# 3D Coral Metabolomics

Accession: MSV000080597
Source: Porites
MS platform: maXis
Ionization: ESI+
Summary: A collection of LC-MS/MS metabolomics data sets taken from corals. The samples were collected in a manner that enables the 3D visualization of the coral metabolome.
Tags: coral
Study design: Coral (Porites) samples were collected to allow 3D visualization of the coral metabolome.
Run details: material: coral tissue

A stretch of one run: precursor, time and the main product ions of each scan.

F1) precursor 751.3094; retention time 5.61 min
(749.435,51)
(719.201,56)
(655.004,49)
(623.048,53)
(615.130,49)
(605.759,50)
(552.185,55)
(517.106,61)
(517.056,71)
(465.164,52)
(451.956,58)
(439.190,128)
(438.195,245)
(437.523,50)
(437.194,1000)
(413.720,64)
(409.256,63)
(399.447,68)
(361.277,67)
(341.144,52)
(339.186,71)
(337.114,119)
(323.206,77)
(318.034,52)
(307.829,69)
(303.122,87)
(285.849,62)
(280.954,58)
(279.054,55)
(258.853,59)
(223.883,52)
(216.922,50)
(169.980,58)
(160.116,65)
(129.057,54)
(104.055,74)

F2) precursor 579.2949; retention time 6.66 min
(563.235,117)
(562.184,126)
(559.312,137)
(502.382,130)
(484.245,121)
(476.156,130)
(466.207,110)
(462.258,110)
(447.030,110)
(377.231,121)
(373.234,110)
(372.152,110)
(371.171,115)
(339.318,177)
(327.044,112)
(318.076,121)
(305.205,139)
(302.144,128)
(301.143,1000)
(276.983,144)
(261.190,117)
(258.741,121)
(249.002,128)
(225.158,142)
(216.971,139)
(215.023,157)
(211.120,119)
(203.145,110)
(203.065,110)
(203.006,164)
(178.122,124)
(176.075,126)
(157.124,126)
(147.120,171)
(123.045,124)
(111.085,128)

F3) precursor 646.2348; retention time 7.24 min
(614.201,220)
(592.282,116)
(571.157,680)
(505.250,110)
(465.235,191)
(443.254,265)
(426.262,106)
(388.169,102)
(373.749,102)
(366.148,102)
(357.235,134)
(341.001,116)
(338.105,140)
(337.112,193)
(331.165,130)
(330.280,116)
(320.900,194)
(313.202,106)
(299.292,114)
(286.195,134)
(263.185,118)
(241.092,128)
(238.045,216)
(209.014,179)
(195.005,1000)
(184.984,128)
(178.122,104)
(177.092,118)
(166.979,120)
(160.061,102)
(126.098,149)
(120.966,147)
(104.122,112)
(104.108,130)
(59.939,108)
(55.905,100)

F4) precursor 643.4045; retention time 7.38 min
(554.246,78)
(548.347,78)
(532.392,81)
(530.371,81)
(521.209,96)
(512.186,96)
(457.267,78)
(445.290,94)
(433.330,77)
(382.217,80)
(347.218,93)
(345.232,120)
(344.213,126)
(342.235,97)
(342.182,356)
(341.390,107)
(341.177,1000)
(339.197,97)
(337.139,96)
(337.096,97)
(331.221,144)
(327.285,83)
(325.197,128)
(307.230,91)
(307.188,107)
(285.194,78)
(273.182,80)
(253.163,83)
(187.126,75)
(183.126,109)
(161.094,105)
(157.020,99)
(149.092,88)
(148.190,102)
(125.060,81)
(119.069,99)

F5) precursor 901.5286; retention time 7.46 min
(899.237,109)
(883.534,107)
(863.769,99)
(847.378,107)
(841.388,130)
(808.001,107)
(680.989,101)
(662.325,113)
(621.308,113)
(619.313,113)
(590.320,107)
(532.382,103)
(521.500,147)
(519.496,498)
(518.492,1000)
(506.346,126)
(501.494,130)
(500.488,361)
(473.090,101)
(441.040,105)
(384.052,151)
(366.035,168)
(365.098,130)
(341.012,221)
(337.103,122)
(322.993,214)
(318.275,103)
(280.268,172)
(263.230,153)
(262.289,111)
(262.250,172)
(259.708,113)
(257.263,103)
(158.028,145)
(97.103,128)
(97.068,124)

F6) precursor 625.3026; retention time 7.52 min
(625.302,1000)
(623.422,176)
(623.375,172)
(567.335,154)
(566.284,304)
(565.269,636)
(564.296,163)
(554.286,182)
(553.282,166)
(552.264,342)
(551.272,157)
(551.236,151)
(534.284,160)
(532.364,207)
(511.300,223)
(509.320,185)
(500.214,194)
(486.347,210)
(480.255,157)
(460.562,210)
(447.416,163)
(421.229,204)
(399.292,151)
(373.968,157)
(360.250,229)
(355.163,185)
(338.111,151)
(337.154,151)
(331.216,188)
(318.051,169)
(311.250,151)
(238.123,176)
(200.093,201)
(195.095,154)
(177.113,201)
(158.020,163)

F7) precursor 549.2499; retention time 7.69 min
(549.248,1000)
(547.342,121)
(546.399,130)
(531.236,151)
(523.260,233)
(521.253,340)
(520.252,123)
(517.319,133)
(493.340,128)
(493.257,121)
(475.211,126)
(462.275,123)
(449.302,128)
(449.230,200)
(447.286,128)
(433.218,121)
(422.232,149)
(421.231,119)
(420.227,121)
(419.221,128)
(402.269,114)
(374.224,128)
(373.215,167)
(367.193,209)
(337.121,128)
(336.275,128)
(305.185,142)
(270.272,114)
(267.160,119)
(240.088,128)
(211.988,123)
(191.103,133)
(164.928,130)
(161.013,119)
(142.117,116)
(124.092,153)

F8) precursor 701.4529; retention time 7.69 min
(657.382,87)
(599.260,83)
(573.386,92)
(541.230,88)
(519.215,107)
(413.207,97)
(395.350,83)
(386.277,94)
(385.276,134)
(374.216,209)
(373.212,1000)
(371.290,82)
(371.190,175)
(371.160,187)
(369.250,92)
(367.191,95)
(356.251,102)
(339.110,82)
(338.169,107)
(338.105,151)
(337.105,854)
(325.116,105)
(318.197,97)
(294.129,92)
(288.899,83)
(280.861,83)
(279.111,88)
(261.225,88)
(248.050,87)
(198.077,107)
(196.149,124)
(195.098,116)
(190.011,112)
(184.085,85)
(173.078,88)
(83.051,114)

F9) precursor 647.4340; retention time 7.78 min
(645.442,121)
(527.163,92)
(523.527,133)
(519.496,308)
(501.488,164)
(500.574,95)
(368.198,95)
(368.018,101)
(367.281,170)
(361.203,196)
(349.211,158)
(345.283,112)
(344.199,225)
(343.195,1000)
(337.104,210)
(336.815,118)
(333.296,92)
(327.213,148)
(319.176,99)
(307.763,94)
(303.236,97)
(289.014,102)
(283.110,99)
(282.095,95)
(267.102,101)
(263.259,95)
(262.261,136)
(247.077,107)
(241.207,99)
(224.100,104)
(197.091,89)
(194.055,114)
(181.958,95)
(151.184,102)
(149.102,95)
(132.103,94)

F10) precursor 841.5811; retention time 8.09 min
(839.476,94)
(714.391,97)
(708.427,77)
(628.334,119)
(554.383,87)
(531.461,76)
(527.359,89)
(527.295,219)
(527.204,108)
(526.287,733)
(525.282,1000)
(525.221,76)
(524.150,92)
(517.084,76)
(497.316,89)
(493.318,106)
(423.334,109)
(419.180,76)
(415.056,84)
(386.078,89)
(378.793,74)
(375.265,87)
(339.287,289)
(338.100,87)
(337.098,129)
(328.026,76)
(297.199,91)
(289.816,76)
(278.182,86)
(256.814,79)
(240.125,91)
(230.091,86)
(198.861,84)
(176.070,79)
(169.025,76)
(153.087,106)

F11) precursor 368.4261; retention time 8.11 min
(368.427,1000)
(351.304,91)
(335.299,102)
(325.324,82)
(324.361,152)
(324.336,89)
(324.311,102)
(278.245,137)
(267.076,76)
(259.128,102)
(257.129,130)
(237.216,150)
(213.115,111)
(167.980,104)
(155.086,78)
(152.083,74)
(138.113,113)
(123.092,169)
(111.150,137)
(109.108,150)
(86.096,113)

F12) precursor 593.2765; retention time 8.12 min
(593.279,1000)
(591.267,73)
(565.360,59)
(559.420,62)
(534.256,101)
(533.631,55)
(506.033,76)
(505.229,58)
(492.314,59)
(478.210,54)
(473.116,65)
(465.225,55)
(462.236,54)
(461.227,84)
(460.224,78)
(446.240,56)
(435.244,65)
(413.211,92)
(398.455,58)
(369.236,69)
(351.228,55)
(321.239,67)
(315.296,56)
(312.334,68)
(305.164,61)
(299.134,54)
(291.201,67)
(289.264,79)
(281.180,72)
(278.179,62)
(277.160,66)
(249.156,59)
(230.148,56)
(227.131,54)
(197.076,84)
(173.128,77)

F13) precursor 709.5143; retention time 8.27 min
(707.397,45)
(706.422,34)
(551.522,35)
(528.290,39)
(520.280,34)
(513.064,35)
(482.310,34)
(463.211,35)
(443.079,38)
(441.190,44)
(429.326,40)
(426.275,36)
(421.250,36)
(399.157,36)
(396.236,34)
(379.258,117)
(378.336,47)
(378.247,241)
(377.243,1000)
(365.130,36)
(357.171,35)
(338.107,35)
(328.909,40)
(322.173,36)
(319.922,34)
(315.183,34)
(303.963,53)
(272.112,37)
(237.072,37)
(225.113,33)
(222.052,34)
(198.889,32)
(161.028,50)
(147.128,36)
(144.067,42)
(107.969,40)

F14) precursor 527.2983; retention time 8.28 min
(527.301,1000)
(525.352,90)
(511.307,66)
(509.311,66)
(509.278,61)
(455.339,100)
(453.293,76)
(428.190,67)
(426.480,79)
(407.661,69)
(395.256,78)
(377.245,90)
(349.288,82)
(337.103,81)
(309.174,66)
(248.103,85)
(239.143,72)
(239.103,112)
(237.054,84)
(228.199,76)
(222.070,61)
(209.124,81)
(209.086,67)
(207.153,66)
(200.963,108)
(197.007,78)
(191.079,67)
(169.025,87)
(157.189,64)
(151.096,84)
(139.039,70)
(137.098,93)
(135.120,79)
(135.044,126)
(125.989,91)
(95.088,102)

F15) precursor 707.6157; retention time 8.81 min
(537.352,46)
(532.374,61)
(475.376,49)
(469.289,46)
(449.344,75)
(438.314,44)
(429.910,45)
(386.953,48)
(368.321,195)
(367.367,77)
(367.318,544)
(366.310,206)
(365.303,1000)
(363.419,64)
(361.152,47)
(339.355,55)
(337.107,65)
(325.805,44)
(313.868,54)
(311.292,53)
(306.805,54)
(303.056,49)
(271.116,51)
(266.858,61)
(251.991,58)
(249.112,62)
(221.063,51)
(210.090,57)
(209.118,74)
(201.022,61)
(169.043,67)
(156.177,68)
(150.072,44)
(139.037,67)
(123.052,57)
(107.970,64)

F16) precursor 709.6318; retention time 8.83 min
(690.437,38)
(552.498,42)
(547.185,41)
(481.333,39)
(447.287,42)
(443.130,42)
(431.239,39)
(409.188,37)
(397.181,40)
(386.758,45)
(369.366,36)
(369.324,99)
(368.328,140)
(368.269,60)
(367.377,61)
(367.320,1000)
(367.253,48)
(367.150,49)
(366.307,48)
(365.376,40)
(365.299,235)
(365.133,38)
(364.880,44)
(361.996,38)
(346.152,45)
(315.095,51)
(260.237,39)
(248.232,48)
(239.232,36)
(217.083,39)
(206.896,38)
(190.020,53)
(163.957,43)
(151.008,46)
(145.066,38)
(119.048,37)

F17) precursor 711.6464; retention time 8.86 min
(652.997,91)
(623.327,82)
(618.369,82)
(580.371,76)
(565.105,81)
(551.466,81)
(539.290,79)
(533.062,86)
(509.298,89)
(504.336,77)
(481.337,87)
(466.774,81)
(463.760,79)
(453.251,97)
(370.747,74)
(369.324,94)
(368.322,387)
(367.386,104)
(367.320,1000)
(366.309,142)
(366.149,87)
(365.300,150)
(365.130,94)
(337.118,115)
(305.164,100)
(297.123,110)
(271.155,82)
(205.122,76)
(203.108,91)
(199.136,96)
(198.077,89)
(195.067,107)
(194.926,86)
(167.044,99)
(152.007,74)
(90.976,92)

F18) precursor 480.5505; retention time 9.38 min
(480.554,1000)
(444.721,96)
(387.332,118)
(373.300,130)
(343.137,147)
(337.105,277)
(335.142,113)
(302.786,123)
(295.153,101)
(288.150,120)
(286.997,108)
(268.299,106)
(249.162,111)
(249.100,106)
(245.116,161)
(245.069,173)
(244.848,142)
(242.289,159)
(234.116,123)
(230.094,149)
(228.268,108)
(223.102,118)
(215.889,149)
(214.248,116)
(209.078,99)
(200.870,118)
(198.066,145)
(186.884,99)
(184.889,227)
(174.136,96)
(171.148,101)
(171.115,133)
(156.095,130)
(138.903,154)
(138.061,135)
(135.019,133)

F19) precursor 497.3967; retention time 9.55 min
(497.397,1000)
(495.571,261)
(495.318,120)
(494.557,513)
(460.051,133)
(459.441,120)
(453.284,100)
(441.294,102)
(438.235,120)
(427.309,96)
(425.253,91)
(421.890,111)
(406.746,120)
(393.865,107)
(383.289,107)
(376.189,100)
(371.255,111)
(365.171,117)
(327.191,139)
(321.870,102)
(310.118,113)
(301.100,122)
(297.339,91)
(289.863,102)
(269.142,115)
(237.106,111)
(233.028,150)
(229.175,117)
(221.084,107)
(203.150,122)
(184.891,239)
(176.070,117)
(158.966,94)
(133.090,91)
(125.076,111)
(80.954,120)

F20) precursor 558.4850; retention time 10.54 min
(558.484,1000)
(555.300,50)
(554.958,59)
(542.405,48)
(455.203,57)
(431.267,53)
(386.042,59)
(357.204,49)
(353.199,57)
(353.012,57)
(352.146,55)
(345.427,66)
(329.948,49)
(325.166,59)
(319.066,49)
(307.223,56)
(301.287,51)
(300.294,49)
(291.113,57)
(285.814,58)
(280.138,56)
(276.874,48)
(268.263,60)
(267.017,51)
(264.270,61)
(245.103,50)
(235.972,61)
(231.145,61)
(219.927,56)
(194.055,56)
(193.079,62)
(172.182,58)
(162.054,61)
(133.106,47)
(104.007,62)
(96.935,94)

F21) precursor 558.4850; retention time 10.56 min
(558.484,1000)
(556.384,46)
(555.486,41)
(555.256,45)
(541.478,48)
(540.472,96)
(530.329,41)
(520.546,44)
(515.650,50)
(463.441,42)
(430.247,47)
(362.028,41)
(358.162,47)
(357.061,44)
(337.098,41)
(333.165,62)
(331.947,48)
(320.886,48)
(313.198,50)
(300.283,91)
(288.068,53)
(283.093,52)
(282.281,70)
(262.946,41)
(249.165,47)
(247.120,47)
(247.061,58)
(234.024,47)
(226.947,53)
(223.131,46)
(181.084,41)
(175.016,43)
(165.920,41)
(164.008,41)
(111.120,50)
(107.974,47)

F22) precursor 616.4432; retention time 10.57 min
(612.936,86)
(561.504,115)
(559.487,204)
(559.340,101)
(558.483,1000)
(557.587,71)
(557.240,68)
(554.264,73)
(499.373,77)
(480.995,82)
(444.343,96)
(428.201,71)
(371.254,76)
(339.343,90)
(337.113,67)
(309.316,75)
(302.270,75)
(299.151,77)
(297.115,80)
(290.028,82)
(287.876,87)
(287.158,67)
(281.133,82)
(260.178,64)
(237.112,76)
(226.116,67)
(209.083,67)
(166.097,68)
(158.966,67)
(138.910,71)
(134.997,65)
(134.089,86)
(120.093,73)
(90.976,68)
(82.946,79)
(80.949,82)

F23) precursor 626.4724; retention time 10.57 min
(623.347,92)
(605.400,75)
(567.265,71)
(561.507,99)
(559.533,84)
(559.484,258)
(558.484,1000)
(557.596,89)
(556.466,76)
(493.125,71)
(403.237,82)
(401.256,75)
(379.357,82)
(352.806,91)
(351.177,72)
(346.055,68)
(337.106,78)
(325.119,84)
(315.154,68)
(312.003,71)
(311.133,89)
(304.982,95)
(295.890,68)
(281.246,71)
(256.810,86)
(255.241,102)
(226.961,69)
(223.095,73)
(220.059,71)
(196.867,75)
(177.099,92)
(158.963,68)
(126.954,76)
(126.064,75)
(117.088,69)
(80.948,81)

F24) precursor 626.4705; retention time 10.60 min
(560.580,156)
(559.487,537)
(558.482,1000)
(558.331,100)
(551.417,116)
(499.381,114)
(455.337,104)
(425.252,114)
(395.250,96)
(371.253,98)
(354.215,146)
(342.142,94)
(341.194,96)
(337.284,112)
(335.050,121)
(311.368,100)
(285.241,133)
(284.171,96)
(283.260,119)
(277.141,110)
(270.111,135)
(255.238,137)
(245.224,100)
(244.844,112)
(243.121,106)
(217.935,96)
(216.927,127)
(210.147,119)
(206.901,94)
(190.019,198)
(176.066,104)
(166.851,129)
(135.004,131)
(131.072,108)
(123.043,104)
(95.100,152)

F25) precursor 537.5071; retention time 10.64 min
(480.481,136)
(431.230,131)
(375.079,141)
(338.118,131)
(321.092,157)
(311.330,145)
(311.116,138)
(304.941,145)
(299.307,237)
(285.812,154)
(283.277,286)
(282.280,701)
(263.256,330)
(262.254,1000)
(259.938,129)
(256.816,136)
(256.269,124)
(250.255,145)
(245.068,136)
(233.022,131)
(224.961,134)
(219.927,138)
(207.024,122)
(204.060,129)
(196.864,237)
(182.784,145)
(167.038,143)
(163.098,127)
(162.997,150)
(149.046,145)
(140.902,154)
(129.985,147)
(120.091,150)
(96.079,147)
(95.074,131)
(82.944,145)

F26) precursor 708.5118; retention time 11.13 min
(665.454,130)
(664.463,130)
(663.455,733)
(625.417,106)
(608.388,494)
(607.389,654)
(604.938,109)
(552.332,604)
(551.443,109)
(551.327,1000)
(499.259,120)
(497.231,107)
(496.268,256)
(495.320,224)
(495.270,641)
(488.590,98)
(474.692,98)
(469.518,100)
(439.200,215)
(392.112,98)
(390.983,96)
(382.772,102)
(357.268,109)
(345.808,102)
(339.161,107)
(337.118,100)
(329.912,122)
(279.161,122)
(256.858,139)
(254.830,102)
(248.877,109)
(226.954,107)
(216.922,102)
(211.045,96)
(147.012,113)
(139.107,126)

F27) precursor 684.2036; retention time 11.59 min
(608.388,99)
(551.331,95)
(497.268,112)
(496.271,129)
(495.266,94)
(489.049,112)
(445.119,143)
(431.090,256)
(430.086,141)
(429.088,326)
(419.993,108)
(415.033,91)
(401.982,116)
(373.089,190)
(361.025,120)
(360.033,169)
(359.029,1000)
(357.070,200)
(356.071,291)
(355.071,168)
(342.021,133)
(341.021,211)
(339.289,230)
(299.060,206)
(288.085,91)
(270.978,101)
(239.097,238)
(233.031,146)
(226.042,157)
(225.044,238)
(223.122,102)
(223.065,120)
(222.085,165)
(221.082,263)
(190.996,94)
(167.057,126)

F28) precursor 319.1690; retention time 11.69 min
(319.166,1000)
(302.149,107)
(287.122,86)
(278.144,130)
(263.121,65)
(262.113,109)
(261.171,113)
(258.195,94)
(253.062,109)
(238.113,99)
(237.250,76)
(237.116,216)
(236.102,107)
(235.100,92)
(234.113,99)
(223.138,101)
(218.098,90)
(215.095,99)
(214.116,126)
(213.118,254)
(201.940,65)
(197.105,103)
(188.077,67)
(185.049,147)
(182.092,84)
(173.110,73)
(172.011,92)
(153.134,159)
(147.017,153)
(133.104,94)
(131.087,101)
(109.099,132)
(107.039,78)
(106.040,111)
(91.059,145)

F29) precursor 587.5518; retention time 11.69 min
(587.545,1000)
(582.135,99)
(572.987,93)
(571.489,84)
(555.250,101)
(533.935,88)
(530.459,104)
(462.276,108)
(453.514,93)
(385.168,104)
(349.114,92)
(348.973,104)
(337.109,187)
(323.142,95)
(320.873,103)
(311.138,115)
(309.332,82)
(284.149,141)
(278.879,93)
(271.018,106)
(270.979,84)
(253.116,86)
(239.980,97)
(218.914,119)
(216.923,187)
(200.951,106)
(199.052,104)
(190.020,128)
(176.062,81)
(166.113,82)
(157.085,97)
(147.118,114)
(147.019,101)
(135.005,108)
(132.992,114)
(80.949,126)

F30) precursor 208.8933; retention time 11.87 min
(207.144,73)
(190.231,49)
(190.130,70)
(189.111,62)
(187.990,91)
(180.067,76)
(168.078,83)
(166.964,78)
(166.097,88)
(165.114,297)
(151.071,86)
(150.104,66)
(150.068,1000)
(149.080,91)
(148.091,144)
(140.047,85)
(126.074,111)
(125.072,91)
(124.089,165)
(121.082,82)
(119.998,68)
(111.091,72)
(109.080,92)
(109.040,75)
(107.062,79)
(106.067,70)
(83.064,93)
